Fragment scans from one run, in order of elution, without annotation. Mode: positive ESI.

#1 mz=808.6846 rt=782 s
mz,intensity
283.2626,100
808.6824,29
226.9499,19
806.6147,17
297.2867,13
806.6617,12
505.3320,12
155.1132,12
284.2668,12
301.2472,10
395.3661,9
127.0617,9
391.2443,8
219.1370,8

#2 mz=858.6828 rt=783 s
mz,intensity
858.6711,100
117.0910,35
175.1319,35
696.6083,26
115.0734,23
226.9544,19
380.2384,18
523.4268,17
554.8599,17
157.1243,17
284.2591,16
855.7143,14
184.1303,14
261.1087,14

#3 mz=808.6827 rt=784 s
mz,intensity
283.2609,100
808.6889,23
226.9483,17
284.2614,14
805.6675,11
413.3723,10
209.1546,9
805.5714,9
135.1153,9
95.0868,9
806.6424,9
281.2440,8
145.1030,7
199.1511,7

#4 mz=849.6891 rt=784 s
mz,intensity
283.2615,100
284.2691,21
849.6967,18
284.2395,7
565.4215,6
847.6835,6
847.7105,6
117.0906,5
566.4315,4
146.1028,4
153.1264,4

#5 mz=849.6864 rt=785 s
mz,intensity
283.2615,100
284.2630,13
849.6954,9
327.2932,5
847.6927,4
337.1106,4

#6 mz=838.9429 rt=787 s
mz,intensity
115.0740,100
835.6991,95
430.9153,74
175.1404,66
836.7006,66
158.9630,60
389.2532,58
291.2170,56
737.4986,56
349.2605,54
337.1011,53
408.2562,51
566.8781,48
680.4509,47

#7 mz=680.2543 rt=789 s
mz,intensity
365.1346,100
337.1030,43
366.1382,20
338.1082,10
505.3319,4

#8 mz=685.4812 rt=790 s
mz,intensity
621.4126,100
389.2468,89
505.3350,88
447.2910,79
233.1747,74
175.1327,72
117.0919,63
157.1221,58
186.1216,55
563.3744,48
438.2803,46
467.3072,42
215.1448,42
115.0735,39

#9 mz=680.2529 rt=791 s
mz,intensity
365.1344,100
337.1025,52
366.1374,19
447.2950,6
338.1068,5
505.3313,5
367.1381,4
563.3636,4

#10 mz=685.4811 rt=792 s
mz,intensity
233.1719,100
117.0905,83
175.1328,77
505.3401,58
447.2902,57
389.2512,57
679.4605,54
563.3701,51
291.2178,37
445.2691,33
380.2379,31
409.2627,29
186.1218,25
115.0745,25

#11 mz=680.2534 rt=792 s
mz,intensity
365.1343,100
337.1029,57
366.1360,28
338.1080,7
117.0897,4

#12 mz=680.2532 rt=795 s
mz,intensity
365.1346,100
337.1031,48
366.1387,24
338.1058,10

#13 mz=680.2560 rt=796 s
mz,intensity
365.1339,100
337.1031,52
366.1389,21
338.1058,10

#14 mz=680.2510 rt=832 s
mz,intensity
365.1355,100
337.1036,39
366.1366,28
338.1091,19
367.1348,8
191.0589,6
300.1773,4

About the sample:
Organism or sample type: Homo sapiens
Mass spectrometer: maXis
Study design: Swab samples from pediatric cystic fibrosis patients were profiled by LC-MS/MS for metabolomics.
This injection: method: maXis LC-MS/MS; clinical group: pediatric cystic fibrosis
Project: Pediatric CF samples
